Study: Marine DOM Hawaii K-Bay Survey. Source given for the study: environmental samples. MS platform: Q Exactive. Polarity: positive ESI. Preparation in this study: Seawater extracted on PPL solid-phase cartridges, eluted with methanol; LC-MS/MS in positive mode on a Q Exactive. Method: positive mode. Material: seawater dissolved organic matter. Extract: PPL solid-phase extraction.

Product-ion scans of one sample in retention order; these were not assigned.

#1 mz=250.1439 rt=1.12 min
146.061; 9
178.971; 20
203.939; 10
222.961; 79
226.925; 8
226.953; 14
233.094; 10
233.129; 8
240.971; 16
250.144; 100

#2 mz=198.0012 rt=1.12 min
78.997; 4
97.008; 12
106.992; 42
125.003; 85
156.975; 7
158.003; 43
174.985; 100
175.984; 7
176.013; 24
198.001; 34

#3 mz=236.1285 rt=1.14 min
169.933; 10
183.912; 19
201.923; 16
203.938; 12
212.964; 18
213.923; 62
219.113; 11
219.933; 6
231.933; 8
236.128; 100

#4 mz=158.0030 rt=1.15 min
78.997; 11
90.948; 4
97.008; 41
106.992; 47
125.002; 100
125.961; 4
128.951; 16
135.945; 8
146.961; 11
153.956; 6

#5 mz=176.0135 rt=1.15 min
78.997; 6
97.008; 23
106.992; 47
125.003; 100
128.951; 27
135.945; 13
146.961; 19
153.956; 9
158.003; 25
176.013; 15

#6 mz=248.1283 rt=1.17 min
122.073; 4
184.969; 10
203.118; 4
204.102; 4
224.928; 34
225.914; 4
230.118; 4
231.076; 4
231.114; 11
248.128; 100

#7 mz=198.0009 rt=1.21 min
97.008; 10
106.992; 34
125.003; 67
156.975; 7
158.003; 35
174.985; 100
175.985; 7
176.013; 22
179.990; 4
198.001; 33

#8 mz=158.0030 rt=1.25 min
78.997; 10
90.948; 3
97.008; 39
106.992; 44
125.002; 100
125.961; 4
128.951; 17
135.945; 8
146.961; 12
153.956; 6

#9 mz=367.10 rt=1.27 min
260.092; 33
303.091; 38
304.122; 39
321.107; 36
323.124; 38
349.100; 100
349.140; 52
350.086; 75
350.129; 93
351.118; 51

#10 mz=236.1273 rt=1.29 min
169.933; 10
183.912; 23
184.969; 8
201.923; 21
203.938; 12
212.964; 22
213.923; 81
219.077; 7
231.934; 10
236.128; 100

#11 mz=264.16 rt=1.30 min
110.060; 1
144.065; 3
202.086; 2
204.103; 1
219.113; 3
222.961; 3
246.113; 3
247.108; 17
247.143; 2
264.159; 100

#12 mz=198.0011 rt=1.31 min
97.008; 9
106.992; 33
125.003; 63
156.975; 7
158.003; 34
174.985; 100
175.984; 7
176.013; 20
179.990; 4
198.001; 34

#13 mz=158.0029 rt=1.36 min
78.997; 11
90.948; 4
97.008; 41
106.992; 47
125.002; 100
125.961; 4
128.951; 17
135.945; 8
146.961; 12
153.956; 6

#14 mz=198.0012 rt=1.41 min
97.008; 7
106.992; 26
125.002; 55
156.975; 7
158.003; 30
174.985; 100
175.984; 6
176.013; 17
179.990; 4
198.001; 32

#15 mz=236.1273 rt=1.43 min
169.933; 15
183.912; 22
201.923; 22
203.939; 12
212.964; 23
213.923; 92
218.117; 8
219.113; 12
231.933; 11
236.128; 100

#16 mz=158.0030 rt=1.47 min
78.997; 10
90.948; 4
97.008; 42
106.992; 47
125.002; 100
125.961; 4
128.951; 17
135.945; 9
146.961; 12
153.956; 6

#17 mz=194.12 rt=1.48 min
89.060; 45
107.049; 4
133.086; 10
135.044; 54
136.048; 6
150.091; 2
151.097; 2
166.971; 3
177.101; 3
194.118; 100

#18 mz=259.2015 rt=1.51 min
112.076; 100
113.079; 9
130.086; 6
172.133; 5
189.160; 4
200.129; 3
236.948; 3
259.201; 88

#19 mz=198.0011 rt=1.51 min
97.008; 9
106.992; 31
125.003; 63
156.975; 8
158.003; 33
174.985; 100
175.985; 7
176.013; 20
179.990; 4
198.001; 34

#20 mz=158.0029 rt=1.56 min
78.997; 10
90.948; 4
97.008; 41
106.992; 46
125.002; 100
125.961; 4
128.951; 17
135.945; 8
146.961; 12
153.956; 6

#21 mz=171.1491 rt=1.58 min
89.071; 19
89.940; 15
97.008; 15
107.950; 19
125.961; 20
130.008; 11
130.966; 48
148.018; 19
148.977; 100
171.149; 24

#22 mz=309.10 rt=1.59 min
220.097; 32
247.108; 28
264.086; 29
264.124; 33
265.117; 67
286.932; 95
291.096; 93
291.133; 100
292.119; 45
293.113; 43

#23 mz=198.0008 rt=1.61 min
97.008; 8
106.992; 26
125.003; 57
156.975; 6
158.003; 30
166.086; 5
174.985; 100
175.984; 7
176.013; 18
198.001; 33

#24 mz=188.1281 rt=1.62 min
84.045; 14
86.060; 15
102.055; 13
111.044; 14
114.055; 14
128.071; 23
142.086; 20
146.081; 24
170.117; 13
188.128; 100

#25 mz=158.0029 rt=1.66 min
78.997; 10
90.948; 4
97.008; 40
106.992; 45
125.002; 100
125.961; 4
128.951; 17
135.945; 8
146.961; 11
153.956; 6

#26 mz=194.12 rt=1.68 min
89.060; 96
107.049; 4
107.070; 5
133.086; 24
135.044; 52
136.048; 6
151.097; 4
194.118; 100

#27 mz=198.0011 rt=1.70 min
97.008; 8
106.992; 26
125.003; 59
156.975; 7
158.003; 31
166.086; 5
174.985; 100
175.984; 6
176.013; 19
198.001; 34

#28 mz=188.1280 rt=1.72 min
84.044; 11
86.060; 9
95.049; 7
102.055; 14
111.044; 10
124.076; 6
128.071; 8
142.086; 9
170.117; 14
188.128; 100

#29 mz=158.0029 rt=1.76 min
78.997; 10
90.948; 4
97.008; 39
106.992; 45
125.003; 100
125.961; 4
128.951; 17
135.945; 9
146.961; 12
153.956; 6

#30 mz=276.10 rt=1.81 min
162.035; 8
165.070; 12
190.065; 9
230.097; 20
234.952; 32
235.170; 7
248.107; 100
249.110; 15
259.110; 15
276.099; 12

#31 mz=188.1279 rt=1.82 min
84.045; 6
86.060; 5
95.049; 8
102.055; 16
111.044; 4
142.086; 6
146.081; 4
165.982; 4
170.118; 12
188.128; 100

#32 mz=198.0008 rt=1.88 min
97.008; 10
106.992; 34
125.003; 72
156.975; 7
158.003; 38
166.086; 13
174.985; 100
175.984; 6
176.013; 23
198.001; 34

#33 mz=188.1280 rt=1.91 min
84.045; 11
86.096; 13
95.049; 8
102.055; 15
114.055; 7
132.102; 8
142.086; 14
146.081; 9
170.117; 13
188.128; 100

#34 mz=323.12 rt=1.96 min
234.113; 13
277.119; 21
278.104; 23
279.134; 19
305.112; 46
305.149; 16
306.099; 33
306.141; 16
307.130; 17
323.122; 100

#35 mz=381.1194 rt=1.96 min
317.110; 30
318.100; 28
336.111; 24
337.140; 27
346.130; 28
363.116; 64
364.101; 52
364.149; 44
365.130; 37
381.121; 100

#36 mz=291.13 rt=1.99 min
145.065; 6
202.122; 3
228.103; 5
245.128; 6
247.109; 5
273.123; 16
273.159; 79
274.109; 7
274.166; 16
291.134; 100

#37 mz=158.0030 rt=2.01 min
78.997; 10
90.948; 3
97.008; 41
106.992; 46
125.003; 100
125.961; 4
128.951; 16
135.945; 7
146.961; 10
153.956; 6

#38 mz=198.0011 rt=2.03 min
97.008; 12
106.992; 42
125.003; 82
156.975; 7
158.003; 46
166.086; 41
174.985; 100
175.985; 7
176.013; 27
198.001; 32

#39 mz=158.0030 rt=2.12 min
78.997; 10
90.948; 4
97.008; 42
106.992; 46
125.003; 100
125.961; 4
128.951; 15
135.945; 8
146.961; 11
153.956; 6

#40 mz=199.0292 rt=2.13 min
106.992; 47
125.003; 100
128.951; 84
135.945; 29
146.961; 56
153.956; 19
158.003; 47
158.961; 28
176.013; 30
176.982; 44

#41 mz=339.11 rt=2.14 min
277.116; 35
294.096; 34
295.128; 35
304.083; 36
321.106; 84
321.144; 58
322.088; 49
322.129; 45
323.123; 40
339.115; 100

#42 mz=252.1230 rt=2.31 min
103.039; 5
104.107; 8
124.076; 6
190.086; 4
207.114; 5
208.097; 4
234.112; 100
235.114; 22
235.144; 6
252.121; 25

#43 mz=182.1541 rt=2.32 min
90.948; 3
113.964; 58
131.974; 22
134.046; 4
137.060; 4
138.091; 4
141.959; 10
159.969; 11
176.981; 5
182.154; 100

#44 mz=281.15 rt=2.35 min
166.073; 13
221.129; 12
236.090; 7
237.124; 12
249.123; 24
263.102; 10
263.139; 13
264.087; 8
264.122; 15
281.150; 100

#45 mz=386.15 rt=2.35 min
259.096; 43
277.106; 32
287.091; 35
305.102; 51
323.113; 55
333.097; 64
333.134; 32
351.108; 100
352.108; 38
369.120; 63

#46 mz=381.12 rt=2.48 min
317.103; 28
318.099; 36
335.117; 28
336.111; 27
346.132; 33
363.115; 61
364.101; 73
364.145; 50
365.131; 33
381.122; 100

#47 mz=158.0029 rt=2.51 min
78.997; 11
90.948; 3
97.008; 42
106.992; 46
125.002; 100
125.961; 3
128.951; 15
135.945; 7
146.961; 10
153.956; 5

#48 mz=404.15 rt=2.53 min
125.060; 54
259.097; 55
305.102; 75
323.113; 75
333.097; 57
351.107; 100
369.120; 94
386.134; 57
387.113; 55
387.155; 66

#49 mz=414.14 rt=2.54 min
287.091; 42
315.085; 38
333.097; 65
351.108; 47
361.089; 58
361.132; 41
379.099; 100
379.140; 45
380.099; 38
397.112; 80

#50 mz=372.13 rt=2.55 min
231.101; 55
263.092; 59
291.086; 69
291.123; 79
309.096; 57
319.118; 79
337.092; 100
337.128; 88
355.097; 57
355.141; 59

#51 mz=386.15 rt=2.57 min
259.097; 38
277.105; 39
287.091; 44
305.102; 70
323.113; 45
333.097; 60
351.109; 100
352.104; 39
368.136; 36
369.118; 77

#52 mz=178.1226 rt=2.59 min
91.054; 14
119.049; 50
120.053; 6
133.101; 2
178.123; 100

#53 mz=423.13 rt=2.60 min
331.120; 20
359.119; 22
360.112; 32
361.134; 22
377.129; 25
405.123; 48
406.109; 54
406.160; 32
407.141; 24
423.125; 100

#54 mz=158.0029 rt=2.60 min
78.997; 9
90.948; 3
97.008; 40
106.992; 45
125.003; 100
125.961; 3
128.951; 14
135.945; 7
146.961; 10
153.956; 5

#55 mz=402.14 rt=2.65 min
275.091; 49
303.086; 48
303.121; 63
321.097; 88
339.108; 71
349.095; 65
349.123; 65
367.099; 100
368.101; 49
385.107; 49

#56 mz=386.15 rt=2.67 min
217.086; 33
259.096; 37
287.091; 43
305.102; 68
323.113; 47
333.097; 62
333.133; 40
351.108; 100
352.105; 38
369.120; 76

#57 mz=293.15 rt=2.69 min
102.055; 23
124.076; 7
157.086; 10
247.144; 17
248.126; 11
275.101; 11
275.138; 25
276.088; 7
276.124; 12
293.150; 100

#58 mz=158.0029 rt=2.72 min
78.997; 9
97.008; 40
106.992; 44
125.002; 100
128.951; 14
135.945; 7
146.961; 9
153.956; 5

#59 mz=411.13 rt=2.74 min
301.104; 50
331.119; 71
347.113; 54
348.110; 58
376.097; 50
377.127; 67
393.122; 79
394.109; 100
394.161; 64
395.141; 58

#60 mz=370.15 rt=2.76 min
175.076; 42
219.100; 43
243.101; 46
289.107; 53
307.119; 73
317.103; 56
335.114; 99
352.142; 55
353.125; 100
370.150; 79
